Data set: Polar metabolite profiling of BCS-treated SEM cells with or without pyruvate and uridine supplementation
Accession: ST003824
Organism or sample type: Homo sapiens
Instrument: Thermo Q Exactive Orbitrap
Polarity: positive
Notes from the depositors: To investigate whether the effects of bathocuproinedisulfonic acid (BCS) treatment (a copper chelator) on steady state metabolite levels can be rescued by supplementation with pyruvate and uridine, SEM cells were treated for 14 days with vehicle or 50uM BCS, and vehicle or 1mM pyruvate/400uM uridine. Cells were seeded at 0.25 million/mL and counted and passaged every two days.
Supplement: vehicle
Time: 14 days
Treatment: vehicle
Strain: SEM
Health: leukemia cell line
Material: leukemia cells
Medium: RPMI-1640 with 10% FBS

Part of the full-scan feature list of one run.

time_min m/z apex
7.17 196.096 6.3e4
7.17 198.087 5.9e4
7.17 287.086 5.7e4
7.17 95.060 4.3e4
7.20 139.050 6.0e5
7.20 189.086 4.4e5
7.20 191.102 3.8e5
7.20 776.958 3.0e5
7.20 256.092 2.2e5
7.20 164.091 2.1e5
7.20 559.994 1.9e5
7.20 101.107 1.7e5
7.20 258.108 1.5e5
7.20 653.099 1.5e5
7.20 205.081 1.5e5
7.20 433.136 1.4e5
7.20 259.092 1.2e5
7.20 280.089 1.2e5
7.20 194.048 1.2e5
7.20 141.066 1.1e5
7.20 228.097 1.1e5
7.20 371.190 9.3e4
7.20 486.061 9.0e4
7.20 377.164 7.8e4
7.20 271.092 7.5e4
7.20 258.096 6.7e4
7.20 188.055 5.8e4
7.20 216.086 5.5e4
7.20 149.070 5.5e4
7.20 76.088 5.4e4
7.20 317.046 5.4e4
7.20 183.076 5.2e4
7.20 152.107 5.0e4
7.20 187.096 4.4e4
7.20 244.117 4.3e4
7.20 295.127 4.2e4
7.20 341.179 4.0e4
7.22 261.143 5.6e5
7.22 367.003 5.5e5
7.22 303.081 3.8e5
7.22 346.052 3.6e5
7.22 207.062 3.0e5
7.22 324.038 2.8e5
7.22 542.959 2.7e5
7.22 157.060 2.4e5
7.22 217.117 2.1e5
7.22 217.081 1.8e5
7.22 754.975 1.8e5
7.22 205.118 1.8e5
7.22 158.044 1.7e5
7.22 167.081 1.6e5
7.22 558.929 1.5e5
7.22 174.204 1.3e5
7.22 172.060 1.1e5
7.22 283.079 1.0e5
7.22 213.087 9.7e4
7.22 348.992 9.3e4
7.22 325.062 9.1e4
7.22 173.092 8.7e4
7.22 601.332 6.9e4
7.22 201.086 6.8e4
7.22 146.081 6.7e4
7.22 174.075 6.4e4
7.22 73.065 6.1e4
7.22 165.065 4.9e4
7.22 339.024 3.7e4
7.25 160.133 5.7e5
7.25 190.107 5.5e5
7.25 320.076 2.8e5
7.25 123.096 2.8e5
7.25 187.107 2.7e5
7.25 640.030 2.3e5
7.25 128.034 1.6e5
7.25 276.070 1.2e5
7.25 244.081 1.1e5
7.25 295.210 1.0e5
7.25 176.992 9.4e4
7.25 304.149 9.1e4
7.25 387.101 8.4e4
7.25 195.061 7.8e4
7.25 126.055 7.3e4
7.25 288.202 7.2e4
7.25 297.068 7.1e4
7.25 154.049 6.8e4
7.25 229.081 6.3e4
7.25 344.226 6.3e4
7.25 277.135 6.1e4
7.25 181.122 5.5e4
7.25 156.065 5.2e4
7.25 188.091 5.1e4
7.25 155.081 4.1e4
7.25 133.086 4.0e4
7.25 462.144 3.9e4
7.27 171.095 3.0e5
7.27 155.010 2.8e5
7.27 304.065 1.3e5
7.27 160.096 9.6e4
7.27 290.268 8.7e4
7.27 168.123 8.0e4
7.27 463.086 7.6e4
7.27 602.994 7.0e4
7.27 537.165 6.1e4
7.27 358.366 6.1e4
7.27 81.044 6.0e4
7.27 252.049 4.5e4
7.27 202.143 4.1e4
7.27 241.059 4.0e4
7.30 636.035 3.3e5
7.30 270.073 2.9e5
7.30 442.097 2.1e5
7.30 122.079 2.1e5
7.30 354.200 1.3e5
7.30 307.112 9.9e4
7.30 447.052 8.4e4
7.30 441.101 6.8e4
7.30 218.110 6.7e4
7.30 280.161 6.5e4
7.30 152.070 6.4e4
7.30 159.112 6.1e4
7.30 168.065 5.8e4
7.30 272.185 5.1e4
7.30 174.112 5.1e4
7.32 366.048 1.7e5
7.32 122.088 1.7e5
7.32 150.127 1.2e5
7.32 202.070 8.7e4
7.32 152.016 8.0e4
7.32 142.122 7.0e4
7.32 184.111 6.3e4
7.32 184.060 5.9e4
7.32 193.158 5.3e4
7.32 94.065 5.1e4
7.35 117.067 5.0e5
7.35 83.060 2.7e5
7.35 327.156 2.1e5
7.35 481.112 1.8e5
7.35 157.097 1.7e5
7.35 231.133 1.6e5
7.35 199.180 1.3e5
7.35 244.093 1.1e5
7.35 202.180 1.1e5
7.35 219.018 9.2e4
7.35 451.005 8.8e4
7.35 359.252 7.6e4
7.35 506.345 6.8e4
7.35 277.199 6.6e4
7.35 141.091 5.7e4
7.35 143.154 5.5e4
7.35 304.247 5.2e4
7.35 245.124 5.0e4
7.35 235.153 4.8e4
7.35 254.107 4.0e4
7.37 121.087 1.9e5
7.37 174.997 1.8e5
7.37 778.507 1.4e5
7.37 176.091 1.4e5
7.37 501.388 1.2e5
7.37 120.055 1.2e5
7.37 205.085 1.1e5
7.37 380.165 1.0e5
7.37 610.177 9.6e4
7.37 74.072 7.5e4
7.37 445.380 6.3e4
7.37 184.180 6.0e4
7.37 219.174 5.2e4
7.37 186.148 4.3e4
7.37 432.277 4.2e4
7.37 203.062 4.1e4
7.37 289.071 4.1e4
7.37 270.115 4.0e4
7.40 116.037 4.5e5
7.40 116.102 2.4e5
7.40 187.180 1.8e5
7.40 144.138 1.5e5
7.40 138.091 8.7e4
7.40 178.158 7.2e4
7.40 333.170 6.1e4
7.40 400.241 5.9e4
7.40 487.126 5.8e4
7.40 499.065 5.6e4
7.40 176.128 5.1e4
7.40 253.179 5.0e4
7.40 128.107 4.7e4
7.40 153.050 4.0e4
7.42 146.117 2.1e5
7.42 158.092 2.0e5
7.42 130.122 1.7e5
7.42 310.174 6.7e4
7.42 312.113 4.8e4
7.42 71.085 4.0e4
7.42 71.084 3.9e4
7.45 136.112 1.5e5
7.45 308.132 1.4e5
7.45 213.123 1.0e5
7.45 309.039 5.9e4
7.45 384.293 5.1e4
7.45 343.293 4.7e4
7.45 185.117 4.7e4
7.45 293.195 4.6e4
7.45 87.044 4.3e4
7.47 191.104 3.4e5
7.47 117.067 2.7e5
7.47 323.106 1.1e5
7.47 117.077 7.4e4
7.47 367.047 6.2e4
7.47 75.055 4.5e4
7.47 142.134 3.9e4
7.50 148.060 5.3e5
7.50 127.061 5.1e5
7.50 241.154 4.6e5
7.50 239.148 4.5e5
7.50 158.154 4.4e5
7.50 221.112 4.2e5
7.50 445.976 4.1e5
7.50 166.071 3.9e5
7.50 294.081 3.6e5
7.50 203.102 3.2e5
7.50 319.018 3.2e5
7.50 294.053 3.1e5
7.50 203.066 2.9e5
7.50 203.138 2.9e5
7.50 322.075 2.7e5
7.50 217.081 2.6e5
7.50 278.086 2.6e5
7.50 194.117 2.4e5
7.50 213.086 2.4e5
7.50 158.117 2.3e5
7.50 303.080 2.1e5
7.50 157.169 1.8e5
7.50 176.139 1.7e5
7.50 167.081 1.7e5
7.50 461.357 1.5e5
7.50 234.096 1.5e5
7.50 143.081 1.5e5
7.50 123.040 1.4e5
7.50 457.301 1.3e5
7.50 173.092 1.2e5
7.50 256.175 1.1e5
7.50 155.045 1.1e5
7.50 134.117 1.0e5
7.50 115.050 9.8e4
7.50 216.122 8.3e4
7.50 198.148 8.2e4
7.50 300.200 8.0e4
7.50 297.133 8.0e4
7.50 248.169 7.7e4
7.50 630.043 7.4e4
7.50 310.109 7.2e4
7.50 452.319 7.2e4
7.50 440.940 7.0e4
7.50 283.174 6.3e4
7.50 237.195 6.0e4
7.50 245.193 5.7e4
7.50 400.252 5.6e4
7.50 313.174 5.4e4
7.50 326.252 5.3e4
7.50 312.125 5.0e4
7.52 321.127 1.3e5
7.52 301.030 9.8e4
7.52 456.160 9.4e4
7.52 227.054 6.5e4
7.52 197.044 6.5e4
7.52 383.215 5.0e4
7.52 115.075 4.5e4
7.52 178.107 4.5e4
7.52 230.174 4.3e4
7.52 761.578 3.8e4
7.52 252.188 3.8e4
7.55 122.096 4.4e5
7.55 285.057 4.4e5
7.55 124.087 1.9e5
7.55 319.062 7.6e4
7.55 453.171 7.3e4
7.55 121.064 5.1e4
7.55 170.081 4.9e4
7.55 363.170 4.6e4
7.55 126.091 4.6e4
7.55 431.381 4.5e4
7.55 139.018 4.4e4
7.55 77.038 4.0e4
7.57 119.049 5.5e5
7.57 147.044 5.4e5
7.57 173.081 4.6e5
7.57 144.096 3.7e5
7.57 189.123 3.4e5
7.57 389.117 3.0e5
7.57 115.039 1.3e5
7.57 230.065 1.2e5
7.57 118.065 1.1e5
7.57 98.077 8.7e4
7.57 262.091 7.6e4
7.57 137.059 7.3e4
7.57 198.076 5.5e4
7.57 301.051 4.7e4
7.57 107.049 4.5e4
7.57 95.049 4.1e4
7.57 169.122 3.9e4
7.57 403.302 3.9e4
7.60 399.143 4.9e5
7.60 194.112 1.9e5
7.60 440.102 1.2e5
7.60 129.064 1.1e5
7.60 155.070 1.0e5
7.60 131.162 9.3e4
7.60 91.054 9.1e4
7.60 126.072 7.2e4
7.60 183.078 7.1e4
7.60 208.103 6.9e4
7.60 190.101 4.9e4
7.60 223.107 4.5e4
7.62 129.091 1.5e5
7.62 192.036 5.9e4
7.62 123.099 5.7e4
7.62 373.121 5.5e4
7.62 430.237 5.1e4
7.62 192.122 5.0e4
7.62 150.076 4.8e4
7.62 270.102 4.1e4
7.62 246.133 3.9e4
7.62 154.049 3.8e4
7.65 201.050 2.6e5
7.65 383.149 8.8e4
7.65 410.008 7.2e4
7.65 223.032 5.7e4
7.65 97.991 3.7e4
7.67 786.156 2.1e5
7.67 146.081 1.3e5
7.67 808.139 4.4e4
7.67 185.117 4.0e4
7.70 170.128 3.2e5
7.70 177.159 1.5e5
7.70 229.154 1.3e5
7.70 382.132 8.6e4
7.72 257.026 1.0e5
7.72 188.091 5.8e4
7.72 159.112 3.8e4
7.75 236.997 6.4e4
7.80 152.056 3.1e5
7.80 327.102 1.8e5
7.80 252.107 1.6e5
7.80 430.089 9.9e4
7.80 164.066 7.9e4
7.80 200.016 6.0e4
7.80 162.104 5.4e4
7.80 210.100 5.0e4
7.80 138.076 3.9e4
7.82 118.122 7.0e4
7.82 156.076 5.7e4
7.82 247.057 5.6e4
7.82 280.101 5.3e4
7.85 162.119 7.3e4
7.85 162.118 6.2e4
7.85 261.143 4.6e4
7.85 413.991 3.9e4
7.88 261.120 5.3e4
7.88 343.232 4.3e4
7.88 201.087 3.8e4
7.90 156.029 4.0e5
7.90 274.103 3.6e5
7.90 134.081 1.4e5
7.90 277.101 1.4e5
7.90 195.037 8.4e4
7.90 162.107 5.8e4
7.90 162.997 4.8e4
7.90 161.092 4.6e4
7.93 230.113 6.8e4
7.93 296.071 4.0e4
7.93 292.113 3.9e4
7.95 277.088 4.8e5
7.95 144.102 1.6e5
7.95 297.092 6.7e4
7.95 293.062 5.3e4
7.98 229.042 6.0e4
8.00 192.086 1.3e5
8.00 329.060 1.1e5
8.00 202.082 9.8e4
8.00 275.073 8.8e4
8.00 173.164 4.2e4
8.03 351.041 1.1e5
8.03 380.146 4.4e4
8.05 173.092 5.8e5
8.05 249.107 3.9e5
8.05 255.008 1.0e5
8.05 168.076 4.9e4
8.05 221.112 4.7e4
8.08 156.102 1.5e5
8.10 244.128 1.5e5
8.10 112.075 8.7e4
8.10 309.040 5.1e4
8.10 234.982 4.8e4
8.13 178.122 1.8e5
8.13 367.091 1.2e5
8.13 295.112 9.6e4
8.13 469.274 8.1e4
8.13 209.003 6.7e4
8.15 149.026 5.9e5
8.15 185.055 3.4e5
8.15 205.190 2.9e5
8.15 336.022 2.9e5
8.15 148.096 2.7e5
